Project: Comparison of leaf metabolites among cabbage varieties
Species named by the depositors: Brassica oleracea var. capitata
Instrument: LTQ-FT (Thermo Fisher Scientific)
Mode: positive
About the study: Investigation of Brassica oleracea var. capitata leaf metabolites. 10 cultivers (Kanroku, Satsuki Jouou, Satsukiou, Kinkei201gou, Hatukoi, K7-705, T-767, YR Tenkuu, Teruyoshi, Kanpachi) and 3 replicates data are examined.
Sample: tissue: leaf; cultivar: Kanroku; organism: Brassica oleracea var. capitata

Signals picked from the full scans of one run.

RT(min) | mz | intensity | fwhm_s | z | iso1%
1.60 | 609.238 | 3.6e4 | 12 | - | -
1.60 | 810.339 | 2.4e4 | 7 | 2 | 96
1.60 | 380.032 | 2.3e4 | 18 | - | -
1.60 | 810.455 | 2.3e4 | 13 | 2 | 102
1.60 | 269.948 | 1.4e4 | 7 | - | -
1.60 | 1102.637 | 1.2e4 | 13 | - | -
1.60 | 1120.731 | 1.2e4 | 15 | - | -
1.63 | 1360.763 | 3.5e4 | 12 | 2 | 153
1.63 | 540.947 | 3.0e4 | 14 | 3 | 57
1.63 | 641.271 | 2.4e4 | 12 | - | -
1.63 | 811.901 | 2.4e4 | 12 | - | -
1.63 | 834.409 | 2.3e4 | 12 | 1 | 35
1.63 | 612.289 | 1.7e4 | 13 | - | -
1.63 | 307.989 | 1.6e4 | 12 | - | -
1.63 | 626.279 | 1.5e4 | 14 | - | -
1.63 | 1125.545 | 1.1e4 | 15 | 1 | 38
1.63 | 1081.226 | 1.0e4 | 7 | - | -
1.63 | 611.262 | 1.0e4 | 14 | - | -
1.63 | 812.402 | 9.6e3 | 12 | - | -
1.63 | 534.936 | 8.9e3 | 16 | - | -
1.63 | 309.986 | 8.2e3 | 8 | - | -
1.63 | 611.300 | 8.1e3 | 9 | - | -
1.63 | 819.401 | 7.9e3 | 9 | - | -
1.63 | 308.009 | 7.8e3 | 9 | - | -
1.63 | 1280.563 | 7.5e3 | 20 | - | -
1.63 | 1116.560 | 7.0e3 | 9 | - | -
1.63 | 308.977 | 6.6e3 | 10 | - | -
1.63 | 312.991 | 6.3e3 | 15 | - | -
1.63 | 1118.649 | 6.2e3 | 18 | - | -
1.65 | 235.183 | 2.3e4 | 8 | - | -
1.65 | 1123.532 | 6.7e3 | 24 | - | -
1.68 | 269.948 | 1.2e4 | 6 | - | -
1.68 | 1102.620 | 1.0e4 | 14 | - | -
1.68 | 265.952 | 9.4e3 | 13 | - | -
1.68 | 609.229 | 8.0e3 | 13 | - | -
1.70 | 267.951 | 4.7e4 | 8 | - | -
1.70 | 311.992 | 2.1e4 | 9 | - | -
1.70 | 818.396 | 1.4e4 | 14 | - | -
1.70 | 308.997 | 8.8e3 | 11 | - | -
1.86 | 609.229 | 7.7e3 | 8 | - | -
1.86 | 812.922 | 7.1e3 | 9 | - | -
1.86 | 822.411 | 6.9e3 | 9 | - | -
2.03 | 626.280 | 1.3e4 | 19 | - | -
2.08 | 380.032 | 2.8e4 | 20 | 1 | 25
2.08 | 534.937 | 1.2e4 | 15 | - | -
2.11 | 1360.766 | 4.3e4 | 17 | - | -
2.11 | 1119.728 | 3.4e4 | 20 | - | -
2.11 | 1114.555 | 3.3e4 | 17 | 2 | 97
2.11 | 1362.268 | 3.1e4 | 19 | - | -
2.11 | 641.272 | 2.9e4 | 17 | - | -
2.11 | 1101.633 | 2.8e4 | 20 | 1 | 70
2.11 | 1362.770 | 2.5e4 | 16 | - | -
2.11 | 269.948 | 2.5e4 | 12 | - | -
2.11 | 834.410 | 2.3e4 | 17 | 2 | 100
2.11 | 313.992 | 1.7e4 | 17 | - | -
2.11 | 608.275 | 1.5e4 | 17 | - | -
2.11 | 657.266 | 1.5e4 | 16 | - | -
2.11 | 570.827 | 1.3e4 | 25 | - | -
2.11 | 579.271 | 1.1e4 | 36 | - | -
2.11 | 306.980 | 9.7e3 | 11 | - | -
2.11 | 1125.730 | 8.4e3 | 15 | - | -
2.11 | 1217.475 | 7.8e3 | 39 | 1 | 81
2.11 | 1080.224 | 7.7e3 | 9 | 3 | 265
2.11 | 1253.540 | 7.6e3 | 15 | - | -
2.11 | 1361.160 | 6.3e3 | 23 | - | -
2.11 | 1114.524 | 6.3e3 | 15 | - | -
2.13 | 1123.720 | 1.9e4 | 88 | - | -
2.13 | 1361.215 | 7.7e3 | 21 | - | -
2.13 | 1126.047 | 6.2e3 | 45 | - | -
2.16 | 611.301 | 6.6e3 | 19 | - | -
2.18 | 1118.725 | 5.0e4 | 20 | - | -
2.18 | 812.422 | 3.0e4 | 17 | - | -
2.18 | 380.032 | 2.9e4 | 13 | - | -
2.18 | 1115.558 | 2.3e4 | 17 | - | -
2.18 | 1080.890 | 1.7e4 | 17 | - | -
2.18 | 811.878 | 1.6e4 | 17 | - | -
2.18 | 1104.710 | 1.6e4 | 17 | - | -
2.18 | 379.039 | 1.3e4 | 21 | - | -
2.18 | 818.398 | 1.1e4 | 15 | 1 | 55
2.18 | 1081.225 | 9.4e3 | 17 | - | -
2.18 | 818.436 | 7.1e3 | 17 | - | -
2.21 | 267.951 | 5.1e4 | 12 | - | -
2.21 | 810.322 | 1.0e4 | 11 | - | -
2.33 | 236.184 | 5.3e4 | 6 | - | -
2.33 | 610.259 | 4.1e4 | 8 | 1 | 21
2.33 | 311.992 | 2.3e4 | 23 | - | -
2.33 | 641.271 | 2.2e4 | 6 | - | -
2.33 | 1101.618 | 2.1e4 | 14 | 1 | 66
2.33 | 310.003 | 2.0e4 | 8 | - | -
2.33 | 610.307 | 1.4e4 | 26 | - | -
2.33 | 818.898 | 9.6e3 | 6 | - | -
2.33 | 818.368 | 9.4e3 | 9 | 2 | 117
2.33 | 1220.566 | 7.3e3 | 9 | - | -
2.35 | 540.612 | 3.7e4 | 4 | - | -
2.35 | 312.998 | 2.7e4 | 8 | - | -
2.35 | 811.901 | 2.3e4 | 8 | - | -
2.35 | 834.408 | 1.8e4 | 8 | - | -
2.35 | 311.988 | 1.8e4 | 8 | - | -
2.35 | 1362.762 | 1.7e4 | 6 | - | -
2.35 | 308.977 | 1.1e4 | 9 | - | -
2.35 | 267.945 | 8.3e3 | 12 | - | -
2.35 | 1280.559 | 8.0e3 | 28 | - | -
2.35 | 822.411 | 6.7e3 | 12 | - | -
2.53 | 540.613 | 5.0e4 | 8 | 3 | 65
2.53 | 267.950 | 4.6e4 | 6 | - | -
2.53 | 810.340 | 2.6e4 | 6 | 1 | 48
2.53 | 811.440 | 1.9e4 | 11 | - | -
2.53 | 1102.636 | 1.3e4 | 25 | - | -
2.53 | 818.397 | 1.1e4 | 6 | - | -
2.53 | 811.458 | 9.5e3 | 11 | - | -
2.53 | 829.891 | 8.5e3 | 8 | - | -
2.53 | 810.477 | 6.9e3 | 12 | - | -
2.61 | 309.986 | 9.0e3 | 16 | - | -
2.71 | 236.184 | 2.6e4 | 13 | - | -
2.73 | 377.041 | 1.0e4 | 14 | - | -
2.73 | 812.408 | 9.3e3 | 7 | - | -
2.76 | 311.001 | 3.6e4 | 25 | - | -
2.76 | 380.032 | 1.5e4 | 19 | - | -
2.76 | 311.999 | 7.5e3 | 7 | - | -
2.90 | 1360.771 | 4.1e4 | 8 | - | -
2.90 | 1115.061 | 3.9e4 | 8 | - | -
2.90 | 810.839 | 3.7e4 | 8 | 1 | 17
2.90 | 641.273 | 2.7e4 | 8 | - | -
2.90 | 834.414 | 2.5e4 | 11 | 2 | 91
2.90 | 810.958 | 2.1e4 | 8 | 2 | 56
2.90 | 269.948 | 1.9e4 | 8 | - | -
2.90 | 309.986 | 1.7e4 | 8 | - | -
2.90 | 811.340 | 1.7e4 | 8 | - | -
2.90 | 313.992 | 1.6e4 | 6 | - | -
2.90 | 1362.777 | 1.5e4 | 8 | - | -
2.90 | 1217.522 | 1.4e4 | 9 | 1 | 53
2.90 | 608.276 | 1.1e4 | 8 | - | -
2.90 | 829.393 | 9.6e3 | 16 | - | -
2.90 | 1360.714 | 8.0e3 | 13 | 2 | 173
2.90 | 1101.556 | 7.8e3 | 8 | 1 | 71
2.90 | 310.996 | 7.5e3 | 9 | - | -
2.90 | 1080.221 | 7.2e3 | 39 | - | -
2.90 | 308.978 | 6.5e3 | 9 | - | -
2.90 | 810.800 | 6.5e3 | 9 | - | -
2.90 | 308.999 | 6.1e3 | 11 | - | -
3.08 | 307.989 | 8.7e3 | 14 | - | -
3.13 | 834.409 | 2.4e4 | 9 | 2 | 82
3.13 | 378.040 | 1.1e4 | 46 | - | -
3.13 | 265.956 | 8.1e3 | 9 | - | -
3.13 | 267.945 | 7.4e3 | 12 | - | -
3.13 | 844.461 | 6.4e3 | 20 | - | -
3.17 | 1360.760 | 3.3e4 | 7 | 2 | 203
3.17 | 380.032 | 3.3e4 | 14 | - | -
3.17 | 311.992 | 3.1e4 | 7 | - | -
3.17 | 641.271 | 3.0e4 | 7 | - | -
3.17 | 1119.727 | 2.7e4 | 10 | - | -
3.17 | 1114.553 | 2.1e4 | 9 | - | -
3.17 | 1495.814 | 1.5e4 | 14 | - | -
3.17 | 657.266 | 1.5e4 | 9 | - | -
3.17 | 269.948 | 1.5e4 | 7 | - | -
3.17 | 818.398 | 1.4e4 | 10 | 2 | 86
3.17 | 818.369 | 1.4e4 | 7 | - | -
3.17 | 1104.707 | 1.4e4 | 9 | - | -
3.17 | 1080.555 | 1.3e4 | 9 | 3 | 112
3.17 | 1102.618 | 1.2e4 | 9 | 1 | 53
3.17 | 579.270 | 1.2e4 | 9 | - | -
3.17 | 608.274 | 1.2e4 | 9 | - | -
3.17 | 610.241 | 7.7e3 | 14 | - | -
3.17 | 1361.663 | 7.3e3 | 10 | - | -
3.17 | 1218.473 | 6.1e3 | 10 | - | -
3.20 | 1116.058 | 1.1e4 | 12 | - | -
3.31 | 311.001 | 3.7e4 | 14 | - | -
3.31 | 267.952 | 2.0e4 | 10 | - | -
3.40 | 610.274 | 1.5e4 | 16 | - | -
3.40 | 1101.616 | 1.2e4 | 14 | 1 | 77
3.40 | 1080.889 | 8.2e3 | 22 | - | -
3.43 | 1360.761 | 4.8e4 | 7 | 2 | 130
3.43 | 380.032 | 3.2e4 | 5 | 1 | 27
3.43 | 641.271 | 2.8e4 | 7 | - | -
3.43 | 1115.556 | 2.6e4 | 9 | - | -
3.43 | 834.910 | 2.4e4 | 9 | - | -
3.43 | 1362.768 | 1.6e4 | 9 | - | -
3.43 | 818.897 | 1.2e4 | 12 | - | -
3.43 | 818.873 | 1.2e4 | 7 | - | -
3.43 | 570.826 | 1.2e4 | 10 | - | -
3.43 | 608.266 | 1.0e4 | 18 | - | -
3.43 | 829.390 | 1.0e4 | 16 | - | -
3.43 | 236.180 | 7.4e3 | 11 | - | -
3.43 | 811.941 | 7.2e3 | 17 | - | -
3.43 | 810.979 | 6.7e3 | 17 | - | -
3.43 | 1233.548 | 6.1e3 | 14 | - | -
3.45 | 1126.045 | 7.3e3 | 12 | 2 | 89
3.57 | 1123.533 | 6.3e3 | 22 | - | -
3.59 | 810.437 | 3.0e4 | 11 | 2 | 91
3.59 | 540.613 | 2.5e4 | 9 | 3 | 61
3.59 | 1360.766 | 2.1e4 | 8 | - | -
3.59 | 810.339 | 2.0e4 | 9 | 2 | 81
3.59 | 1123.719 | 1.7e4 | 55 | - | -
3.59 | 307.989 | 1.1e4 | 9 | - | -
3.59 | 1362.768 | 7.0e3 | 9 | - | -
3.59 | 309.986 | 6.8e3 | 9 | - | -
3.64 | 1123.650 | 2.4e4 | 16 | - | -
3.67 | 267.952 | 1.1e4 | 9 | - | -
3.78 | 1101.614 | 7.1e3 | 18 | - | -
3.81 | 540.613 | 4.7e4 | 9 | 3 | 70
